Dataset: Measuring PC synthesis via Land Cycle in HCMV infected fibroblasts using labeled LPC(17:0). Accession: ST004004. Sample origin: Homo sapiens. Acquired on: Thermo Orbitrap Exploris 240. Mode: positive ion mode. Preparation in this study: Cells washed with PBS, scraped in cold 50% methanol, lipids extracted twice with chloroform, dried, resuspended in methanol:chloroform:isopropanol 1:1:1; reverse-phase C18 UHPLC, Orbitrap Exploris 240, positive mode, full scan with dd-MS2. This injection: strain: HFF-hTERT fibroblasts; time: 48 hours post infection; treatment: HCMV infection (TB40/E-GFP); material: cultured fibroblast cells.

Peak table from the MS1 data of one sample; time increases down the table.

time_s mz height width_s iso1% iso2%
302 497.2789 7.4e4 25 - -
303 554.3214 2.1e5 7 30 -
303 540.4468 1.5e5 7 31 -
303 738.4250 1.4e5 5 59 -
303 576.3033 1.3e5 7 28 -
303 659.2868 7.1e4 5 - -
303 359.2167 5.6e4 9 - -
304 278.2453 5.0e5 9 19 -
304 637.3049 5.0e5 5 36 -
304 654.3315 2.8e5 5 32 -
304 532.4479 1.2e5 14 - -
304 371.1011 6.3e4 17 - -
304 668.4493 6.2e4 19 - -
304 579.9280 5.6e4 4 - -
304 500.3944 1.1e5 22 - -
304 694.4648 1.1e5 13 34 -
304 496.4208 1.0e5 8 35 -
304 257.2609 9.3e4 12 - -
304 574.3865 9.2e4 13 40 -
305 508.3396 1.2e5 7 36 -
305 712.4750 6.8e4 6 - -
305 557.4128 6.0e4 3 - -
305 400.3593 5.5e4 10 - -
305 601.4395 5.4e4 7 - -
306 326.3052 2.4e5 7 14 -
306 336.3260 2.0e5 6 30 -
306 354.3365 1.9e5 7 30 -
306 286.3014 1.1e5 7 - -
306 376.3185 9.7e4 6 40 -
306 341.2685 7.4e4 11 - -
306 455.4570 6.2e4 6 - -
307 482.3240 3.3e5 7 26 -
307 504.3059 2.5e5 7 31 -
307 508.3760 1.5e5 10 32 -
307 600.5195 1.2e5 13 49 -
307 551.3708 1.1e5 10 - -
307 273.2212 7.0e4 21 - -
307 372.3107 6.3e4 7 - -
307 546.3999 5.7e4 4 - -
308 572.4882 1.0e5 13 - -
308 526.2879 9.8e4 7 - -
308 356.3522 9.1e4 16 - -
308 367.3206 7.3e4 5 - -
308 614.5350 6.9e5 12 36 9
308 379.2626 3.7e5 7 19 26
308 378.2662 1.0e5 7 - -
308 415.2365 9.8e4 6 - -
308 452.3945 7.9e4 10 - -
308 441.2801 7.4e4 7 - -
308 400.2482 7.1e4 7 - -
308 560.3343 6.5e4 7 - -
308 506.3602 6.4e4 14 - -
308 393.2782 5.7e4 5 - -
308 452.3134 5.4e4 12 - -
309 374.3072 4.2e5 7 21 -
309 664.4544 3.3e5 12 44 -
309 257.2474 2.7e5 6 16 -
309 401.2445 2.7e5 7 18 -
309 397.3312 2.4e5 15 - -
309 369.2400 1.3e5 7 - -
309 357.2806 1.3e5 7 - -
309 373.3107 1.3e5 6 30 68
309 397.2731 9.6e4 7 - -
309 458.4009 8.3e4 4 - -
309 421.3096 8.1e4 6 - -
309 686.5407 6.7e4 4 - -
310 529.4023 4.0e5 8 31 -
310 669.4858 1.8e5 10 39 -
310 683.5424 1.6e5 6 33 -
310 546.3530 1.5e5 9 - -
310 423.2694 1.5e5 7 24 -
310 239.2369 1.5e5 7 - -
310 418.3141 6.3e4 6 - -
310 395.2365 5.7e4 5 - -
310 416.3543 5.3e4 4 - -
311 304.2609 4.1e5 7 24 -
311 285.2212 1.5e5 7 - -
311 273.0909 1.2e5 12 - -
311 247.2419 9.9e4 7 - -
311 422.2731 8.7e4 7 - -
311 700.4545 6.2e4 18 - -
312 563.5507 7.7e4 6 - -
312 642.5147 6.7e4 7 - -
312 626.2329 5.6e4 11 - -
313 265.2525 2.7e5 7 - -
313 537.5351 1.2e5 7 42 -
313 565.5663 9.0e4 6 - -
313 496.3760 1.8e5 10 - -
313 680.4490 1.2e5 10 52 -
313 416.3733 1.1e5 8 32 -
313 598.4887 7.7e4 6 47 -
313 702.4698 6.3e4 14 - -
314 550.3867 1.7e5 16 32 -
314 343.1691 1.1e5 9 25 -
315 306.2766 2.0e5 14 - -
315 314.3053 1.9e5 7 30 -
315 704.4856 1.8e5 14 48 15
315 682.4648 6.4e4 14 - -
315 429.0887 5.4e4 39 - -
315 504.4047 5.4e4 12 - -
316 372.3472 1.6e5 15 - -
316 258.2701 1.3e5 7 - -
316 554.4624 8.0e4 5 - -
317 270.2790 1.9e5 12 23 -
317 660.4680 6.3e4 4 - -
317 703.5379 5.2e4 10 - -
318 708.4806 9.2e4 7 - -
318 303.2893 7.2e4 6 - -
318 706.4647 9.9e4 7 42 -
318 408.3683 8.1e4 7 - -
318 703.5070 7.7e4 4 85 -
318 725.5200 6.2e4 4 79 -
319 391.3418 3.8e5 6 25 -
319 299.0616 7.6e4 11 - -
319 297.0824 5.4e4 5 - -
320 678.4698 2.9e5 13 47 -
320 439.3202 1.2e5 7 28 -
320 681.4940 9.5e4 3 74 -
321 696.4805 3.1e5 8 41 -
322 654.4936 5.6e5 5 37 7
322 597.3371 1.6e5 5 43 -
322 553.3734 1.4e5 4 22 -
322 659.4810 1.4e5 4 66 -
322 466.3291 1.1e5 7 - -
322 640.4781 9.5e4 4 55 -
322 674.4834 9.1e4 4 34 -
322 591.3292 6.9e4 4 - -
322 612.4467 5.6e4 6 - -
322 637.4679 1.6e5 5 63 -
322 622.5149 7.6e4 24 46 -
322 383.3132 7.4e4 6 - -
322 209.1536 7.3e4 12 - -
322 774.5359 6.0e4 4 - -
323 408.3084 3.2e5 5 23 -
323 473.4311 2.3e5 5 39 -
323 445.4000 2.0e5 5 28 -
323 430.3639 1.5e5 4 - -
323 210.1852 1.3e5 5 - -
323 242.2114 1.2e5 5 - -
323 367.2817 1.1e5 5 - -
323 228.1957 9.9e4 5 - -
323 327.2893 8.3e4 7 - -
323 227.2118 8.2e4 7 - -
323 424.2823 6.6e4 4 - -
324 543.4180 2.0e5 8 32 -
324 538.3866 1.8e5 8 - -
324 615.4548 1.6e5 5 81 -
325 417.3574 6.4e4 7 - -
325 560.3704 6.0e4 7 - -
326 439.3393 1.9e5 5 30 16
326 419.2369 1.8e5 5 26 -
326 593.4419 1.7e5 5 59 -
326 690.4699 1.2e5 9 40 -
326 380.3523 7.0e4 28 - -
326 635.3300 5.2e4 6 - -
327 722.4960 3.0e5 7 45 10
327 209.1172 2.3e5 67 - -
327 328.3209 1.9e5 5 21 -
327 694.4649 6.6e4 7 - -
327 455.3342 3.8e5 5 27 -
327 398.3628 2.6e5 50 34 -
327 571.4288 1.5e5 7 63 -
327 415.3417 1.4e5 5 24 -
327 597.4835 9.2e4 4 - -
327 450.3787 6.0e4 5 - -
328 286.3014 2.0e5 22 - -
328 420.3447 6.9e4 29 - -
328 888.6024 6.5e4 3 - -
329 265.2525 1.4e5 6 - -
329 549.4158 1.3e5 5 62 -
329 296.2947 5.2e4 8 - -
330 473.4312 2.5e5 5 30 -
330 337.2712 1.1e5 5 - -
330 228.1958 1.1e5 4 - -
330 250.1777 9.7e4 7 - -
330 242.2114 7.7e4 4 - -
330 510.3916 6.5e4 9 33 -
330 226.1802 6.2e4 12 - -
330 244.1907 5.9e4 5 - -
331 317.3049 2.4e5 6 25 -
331 445.3999 2.3e5 5 24 -
331 430.3638 1.7e5 4 - -
331 417.3364 1.1e5 6 - -
331 530.4202 1.1e5 8 42 -
331 527.4027 9.3e4 3 65 -
331 459.4156 9.1e4 4 - -
331 771.6449 7.6e4 3 62 -
331 508.3761 6.6e4 9 - -
331 266.1726 6.6e4 4 - -
331 664.5095 6.4e4 9 60 -
331 362.3029 5.8e4 6 - -
331 365.2832 5.5e4 6 - -
331 397.2922 2.2e5 6 23 -
331 476.4308 1.1e5 4 - -
332 483.3467 1.1e5 33 - -
332 315.2317 1.1e5 5 26 -
332 505.3896 8.0e4 4 - -
332 229.1434 5.7e4 7 - -
333 427.3393 1.1e5 5 - -
333 539.5509 1.1e5 35 - -
